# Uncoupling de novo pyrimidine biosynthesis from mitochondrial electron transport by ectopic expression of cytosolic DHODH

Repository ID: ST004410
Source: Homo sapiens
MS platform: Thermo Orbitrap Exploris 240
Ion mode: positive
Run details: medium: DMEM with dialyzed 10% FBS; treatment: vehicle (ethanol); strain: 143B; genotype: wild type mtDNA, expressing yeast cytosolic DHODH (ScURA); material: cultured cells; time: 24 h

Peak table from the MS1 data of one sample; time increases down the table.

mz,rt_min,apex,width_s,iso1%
386.207,11.87,7.1e4,13,-
527.047,11.87,7.0e4,14,-
571.011,11.87,6.3e4,13,-
184.181,11.88,1.1e5,212,-
130.097,11.90,8.6e4,20,-
112.087,11.91,9.3e4,190,-
395.047,11.91,7.1e4,14,-
714.560,11.93,8.2e4,19,-
176.123,11.94,1.1e6,4,-
210.196,11.96,6.8e4,136,-
175.124,11.97,1.1e5,10,-
212.212,11.97,1.0e5,159,-
212.099,11.99,2.1e5,3,-
714.476,11.99,6.1e4,7,-
212.088,12.02,8.0e4,19,-
212.090,12.04,7.3e4,11,-
709.671,12.04,6.4e4,105,-
240.144,12.05,1.3e5,18,-
115.964,12.19,1.9e5,19,-
108.056,12.19,1.8e5,6,-
130.097,12.19,1.3e5,8,-
111.055,12.19,1.3e5,4,-
117.960,12.19,6.7e4,31,-
428.276,12.26,1.1e5,283,-
714.810,12.32,8.0e4,22,-
240.144,12.33,1.4e5,20,-
254.949,12.33,6.3e4,149,-
139.123,12.35,1.8e5,244,-
108.056,12.35,1.7e5,4,-
111.092,12.35,9.2e4,206,-
212.102,12.35,7.7e4,25,-
714.560,12.40,6.9e4,13,-
416.873,12.44,1.1e5,156,-
212.089,12.47,7.7e4,19,-
176.967,12.47,6.8e4,47,-
212.089,12.49,7.8e4,15,-
209.033,12.51,8.9e4,61,-
714.726,12.52,7.4e4,28,-
110.071,12.54,2.5e5,69,-
87.092,12.54,8.6e4,210,-
356.192,12.58,6.0e4,353,-
240.144,12.62,1.3e5,19,-
387.960,12.63,1.1e5,49,-
714.893,12.65,6.2e4,16,-
212.089,12.69,7.7e4,23,-
563.924,12.72,8.8e4,58,-
253.023,12.76,1.6e5,68,-
714.643,12.77,7.8e4,15,-
176.974,12.82,1.5e5,7,-
714.810,12.85,6.0e4,8,-
408.855,12.93,1.1e5,140,-
171.138,12.93,6.5e4,376,-
397.993,12.96,1.2e5,132,-
212.098,12.97,1.6e5,12,-
352.940,12.97,8.1e4,16,-
606.802,12.97,7.9e4,136,-
354.939,13.01,1.3e5,138,-
353.939,13.01,1.3e5,132,-
212.089,13.02,9.6e4,29,-
240.144,13.04,1.3e5,24,-
275.913,13.05,1.3e5,8,-
434.848,13.05,1.0e5,8,-
290.944,13.05,9.0e4,130,-
314.944,13.05,8.7e4,157,-
610.810,13.05,6.0e4,80,-
283.175,13.08,1.4e5,377,-
195.123,13.10,9.6e5,377,-
390.882,13.10,8.4e4,128,-
411.918,13.10,7.6e4,141,-
374.905,13.13,1.2e5,139,-
585.817,13.16,9.2e4,122,-
158.961,13.18,1.3e5,126,-
392.915,13.18,1.3e5,128,-
430.837,13.18,1.1e5,155,-
212.089,13.18,1.0e5,19,-
726.846,13.19,3.4e5,117,-
212.098,13.19,2.2e5,3,-
566.845,13.19,1.3e5,119,-
240.144,13.21,1.3e5,36,-
222.029,13.21,9.0e4,139,-
241.216,13.22,1.0e5,380,-
315.942,13.24,1.8e5,159,-
393.920,13.24,1.2e5,117,-
550.869,13.26,1.5e5,130,-
552.845,13.26,1.1e5,126,-
704.863,13.27,3.2e5,113,-
212.089,13.27,9.3e4,20,-
274.915,13.27,7.2e4,155,-
388.181,13.29,7.7e4,75,-
584.819,13.32,1.2e5,125,-
414.862,13.32,9.8e4,115,-
177.975,13.32,8.7e4,107,-
390.891,13.32,6.2e4,133,-
212.098,13.33,2.0e5,3,-
289.237,13.35,8.5e4,321,-
306.264,13.36,9.4e4,380,-
212.089,13.38,8.4e4,20,-
176.967,13.38,6.7e4,12,-
880.827,13.41,7.8e4,67,-
431.909,13.44,9.6e4,136,-
239.967,13.44,9.6e4,148,-
199.169,13.46,1.1e5,376,-
409.853,13.47,1.2e5,139,-
574.827,13.47,7.7e4,78,-
588.827,13.50,7.7e4,129,-
273.917,13.54,1.2e5,148,-
97.040,13.54,9.7e4,6,-
235.966,13.57,2.6e5,136,-
255.945,13.61,1.8e5,157,-
572.851,13.63,9.7e4,66,-
376.893,13.63,9.4e4,114,-
212.089,13.66,9.2e4,7,-
316.285,13.66,7.7e4,308,-
257.978,13.69,1.9e5,157,-
552.857,13.69,1.4e5,102,-
172.097,13.69,6.2e4,289,-
280.994,13.72,2.1e5,156,-
607.799,13.72,6.0e4,51,-
550.881,13.75,1.1e6,135,-
193.998,13.75,9.8e5,147,-
240.144,13.75,1.2e5,11,-
369.962,13.75,6.5e4,115,-
212.089,13.77,9.4e4,13,-
176.966,13.77,6.5e4,22,-
574.839,13.80,1.0e5,94,-
340.268,13.80,9.8e4,253,-
212.102,13.82,6.7e4,12,-
259.966,13.83,1.3e5,145,-
234.185,13.83,6.6e4,366,-
339.264,13.85,4.5e5,275,-
286.213,13.85,7.0e4,170,-
240.144,13.86,1.2e5,11,-
412.864,13.86,8.0e4,139,-
396.887,13.88,1.3e5,139,-
178.975,13.88,1.1e5,123,-
277.927,13.88,6.9e4,162,-
299.258,13.94,1.4e5,382,-
214.927,13.94,7.0e4,144,-
302.976,13.96,7.8e4,81,-
375.921,13.97,6.3e4,130,-
412.873,13.99,8.1e4,38,-
270.191,13.99,6.1e4,367,-
212.089,14.00,8.2e4,22,-
212.102,14.05,8.5e4,12,-
212.089,14.05,8.4e4,20,-
176.967,14.05,6.8e4,22,-
748.829,14.10,2.5e5,67,-
398.875,14.10,1.2e5,95,-
420.857,14.11,1.1e5,29,-
236.909,14.11,9.2e4,27,-
596.821,14.11,6.5e4,40,-
452.819,14.11,6.5e4,18,-
572.863,14.13,7.3e5,40,4
594.845,14.13,4.9e5,20,-
770.811,14.13,1.8e5,22,-
257.948,14.13,9.0e4,53,-
792.792,14.14,1.2e5,12,-
212.099,14.16,1.4e5,5,-
294.865,14.16,6.8e4,22,-
128.954,14.18,6.7e5,4,-
616.827,14.18,4.0e5,9,-
814.774,14.18,1.0e5,8,-
340.894,14.18,7.0e4,8,-
638.809,14.19,3.0e5,7,-
362.876,14.19,7.1e4,6,-
202.925,14.19,7.1e4,15,-
280.914,14.19,7.0e4,19,-
316.847,14.19,6.4e4,7,-
440.863,14.21,8.3e5,8,-
462.845,14.21,7.5e5,6,-
660.791,14.21,2.8e5,6,-
682.773,14.21,2.2e5,5,-
858.738,14.21,6.9e4,4,-
302.896,14.21,6.7e4,7,-
836.756,14.21,6.3e4,7,-
234.918,14.22,1.1e6,4,-
484.827,14.22,3.3e5,6,-
546.828,14.22,2.3e5,6,-
568.809,14.22,1.8e5,6,-
630.810,14.22,1.4e5,5,-
766.756,14.22,8.7e4,5,-
506.809,14.22,6.9e4,6,-
714.792,14.22,6.6e4,5,-
524.820,14.22,6.2e4,5,-
286.881,14.24,9.7e5,7,-
370.863,14.24,3.1e5,8,-
348.881,14.24,2.6e5,23,-
304.892,14.24,1.4e5,7,-
590.791,14.24,1.4e5,6,-
494.864,14.24,1.1e5,8,-
652.792,14.24,9.3e4,5,-
736.774,14.24,8.0e4,6,-
326.874,14.25,5.6e5,33,-
392.845,14.25,3.3e5,33,-
454.846,14.25,2.3e5,8,-
516.846,14.25,1.9e5,8,-
684.811,14.25,1.6e5,8,-
644.793,14.25,1.5e5,7,-
622.810,14.25,1.5e5,7,-
476.828,14.25,1.4e5,7,-
696.757,14.25,6.1e4,4,-
706.793,14.27,1.1e5,15,-
750.757,14.27,7.2e4,5,-
790.776,14.27,7.0e4,10,-
852.776,14.27,6.4e4,7,-
768.794,14.27,6.4e4,8,-
795.794,14.29,6.9e4,7,-
722.803,14.29,6.7e4,5,-
837.785,14.29,6.6e4,7,-
688.757,14.29,6.5e4,6,-
806.785,14.30,7.5e4,5,-
158.165,14.35,1.9e5,23,-
261.121,14.35,1.1e5,11,-
296.052,14.35,6.4e4,7,-
147.169,14.36,1.1e5,12,-
107.070,14.36,8.4e4,141,-
410.882,14.38,1.0e5,5,-
317.192,14.38,6.9e4,7,-
582.792,14.39,8.0e4,5,-
131.070,14.41,2.0e5,6,-
168.940,14.41,1.8e5,6,-
150.112,14.41,1.5e5,373,-
202.922,14.41,1.0e5,7,-
85.221,14.41,9.0e4,4,-
578.846,14.43,1.8e5,18,-
252.025,14.43,9.3e4,7,-
63.428,14.44,2.7e5,5,-
128.947,14.44,2.5e5,20,-
234.908,14.44,2.0e5,8,-
166.975,14.44,1.2e5,10,-
226.905,14.44,1.2e5,13,-
234.911,14.46,8.7e5,6,-
432.838,14.46,2.1e5,9,-
128.962,14.46,1.8e5,6,-
171.063,14.46,1.8e5,24,-
85.220,14.46,1.7e5,7,-
68.312,14.46,1.4e5,6,-
308.886,14.46,9.6e4,7,-
313.235,14.46,8.9e4,7,-
172.153,14.46,7.2e4,6,-
316.188,14.47,2.8e5,25,-
360.897,14.47,2.6e5,14,-
245.100,14.47,2.6e5,17,-
843.806,14.47,2.4e5,11,-
128.959,14.47,2.4e5,20,-
708.815,14.47,2.1e5,16,-
128.945,14.47,2.0e5,12,-
432.864,14.47,1.9e5,9,-
70.755,14.47,1.8e5,5,-
68.727,14.47,1.2e5,18,-
600.829,14.47,1.2e5,12,-
95.219,14.47,1.2e5,6,-
305.157,14.47,8.8e4,9,-
274.900,14.49,8.6e5,7,-
771.785,14.49,7.5e5,12,-
168.941,14.49,4.7e5,14,-
340.868,14.49,4.6e5,10,-
801.314,14.49,3.6e5,12,-
62.981,14.49,2.6e5,16,-
75.201,14.49,2.0e5,6,-
678.786,14.49,2.0e5,15,-
201.073,14.49,2.0e5,24,-
773.758,14.49,1.2e5,7,-
332.869,14.49,1.1e5,7,-
234.910,14.50,1.1e6,11,-
717.833,14.50,7.2e5,14,-
234.924,14.50,7.1e5,20,-
404.887,14.50,5.3e5,18,-
217.105,14.50,4.9e5,21,-
770.314,14.50,4.9e5,14,87
320.904,14.50,4.8e5,17,-
106.972,14.50,4.8e5,21,-
747.830,14.50,4.4e5,12,-
497.855,14.50,4.2e5,11,-
442.875,14.50,4.0e5,13,-
784.736,14.50,3.3e5,13,-
102.974,14.50,3.2e5,11,-
528.888,14.50,2.9e5,17,-
781.806,14.50,2.8e5,11,-
803.286,14.50,2.7e5,8,-
613.841,14.50,1.9e5,12,-
592.788,14.50,1.5e5,15,-
654.811,14.50,1.2e5,7,-
592.844,14.50,9.7e4,8,-
77.205,14.50,8.2e4,11,-
539.847,14.52,7.9e5,13,-
625.803,14.52,7.0e5,7,-
709.784,14.52,5.7e5,10,-
173.078,14.52,5.2e5,19,-
823.797,14.52,4.1e5,12,40
831.813,14.52,3.3e5,7,-
510.851,14.52,2.7e5,16,-
750.304,14.52,2.6e5,14,-
697.823,14.52,2.6e5,12,-
633.349,14.52,2.4e5,13,-
699.295,14.52,2.2e5,8,-
624.831,14.52,2.0e5,12,-
688.304,14.52,1.8e5,10,-
423.880,14.52,1.7e5,12,-
175.096,14.52,1.7e5,8,-
779.834,14.52,1.6e5,16,-
886.798,14.52,1.6e5,18,-
166.107,14.52,1.6e5,10,-
857.740,14.52,1.1e5,9,-
742.758,14.53,1.1e6,13,-
561.829,14.53,9.3e5,12,-
550.838,14.53,8.3e5,11,-
678.770,14.53,5.6e5,8,-
63.428,14.53,4.7e5,13,-
340.896,14.53,4.4e5,16,-
68.728,14.53,4.3e5,18,-
466.856,14.53,4.2e5,8,-
168.950,14.53,4.0e5,21,-
855.767,14.53,3.7e5,12,-
226.927,14.53,3.7e5,16,-
717.332,14.53,3.7e5,8,-
793.767,14.53,3.6e5,8,-
582.340,14.53,3.3e5,11,-
866.758,14.53,3.0e5,7,-
835.759,14.53,2.8e5,16,-
834.287,14.53,2.5e5,8,57
292.876,14.53,2.4e5,15,-
593.331,14.53,2.3e5,14,-
85.221,14.53,2.3e5,12,-
289.126,14.53,2.2e5,13,-
837.718,14.53,2.2e5,17,-
560.810,14.53,2.0e5,20,-
646.313,14.53,1.9e5,18,-
82.090,14.53,1.9e5,8,-
873.804,14.53,1.9e5,12,-
730.295,14.53,1.8e5,13,-
772.287,14.53,1.8e5,6,-
721.779,14.53,1.8e5,15,-
615.313,14.53,1.8e5,7,-
73.197,14.53,1.7e5,14,-
315.906,14.53,1.7e5,16,-
122.058,14.53,1.7e5,10,-
128.933,14.53,1.6e5,20,-
91.422,14.53,1.3e5,13,-
398.841,14.53,1.1e5,5,-
833.785,14.55,9.4e5,12,15
64.016,14.55,8.7e5,20,-
605.793,14.55,8.3e5,15,15
645.812,14.55,8.2e5,12,-
844.776,14.55,8.0e5,13,-
813.776,14.55,6.6e5,8,-
705.839,14.55,6.4e5,10,-
826.740,14.55,6.4e5,15,-
895.786,14.55,5.8e5,13,-
499.828,14.55,5.3e5,11,-
875.776,14.55,5.0e5,13,-
663.848,14.55,4.8e5,7,-
686.331,14.55,4.7e5,10,72
675.341,14.55,4.5e5,10,67
817.722,14.55,4.4e5,8,-
572.807,14.55,4.2e5,12,-
843.305,14.55,3.8e5,11,-
708.314,14.55,3.8e5,8,-
504.849,14.55,3.6e5,13,-
72.759,14.55,3.4e5,10,-
613.340,14.55,3.3e5,11,-
65.870,14.55,3.3e5,9,-
70.317,14.55,3.0e5,12,-
759.323,14.55,3.0e5,15,-
644.341,14.55,2.8e5,13,127
70.755,14.55,2.2e5,9,-
215.089,14.55,2.0e5,15,-
77.644,14.55,1.8e5,12,-
240.144,14.55,1.6e5,99,-
604.322,14.55,1.6e5,9,-
296.913,14.55,1.5e5,10,-
422.871,14.55,1.4e5,10,-
897.759,14.55,1.3e5,6,-
864.785,14.56,1.1e6,11,16
603.820,14.56,8.9e5,11,-
656.802,14.56,8.6e5,12,-
519.838,14.56,7.6e5,12,-
625.789,14.56,7.5e5,12,-
729.794,14.56,7.4e5,11,-
802.785,14.56,7.2e5,13,-
212.936,14.56,6.8e5,19,-
61.423,14.56,6.5e5,15,-
711.757,14.56,6.4e5,12,-
358.919,14.56,5.8e5,19,-
728.322,14.56,5.2e5,13,62
731.753,14.56,3.9e5,7,-
572.820,14.56,3.9e5,9,-
226.925,14.56,3.7e5,12,-
866.732,14.56,3.6e5,13,-
789.822,14.56,3.4e5,15,-
815.749,14.56,3.0e5,11,-
865.287,14.56,2.9e5,17,59
60.985,14.56,2.9e5,17,-
635.322,14.56,2.7e5,10,-
621.857,14.56,2.4e5,12,-
677.313,14.56,2.4e5,16,-
65.867,14.56,2.0e5,12,-
542.321,14.56,2.0e5,10,-
551.340,14.56,1.9e5,10,62
848.722,14.56,1.9e5,10,-
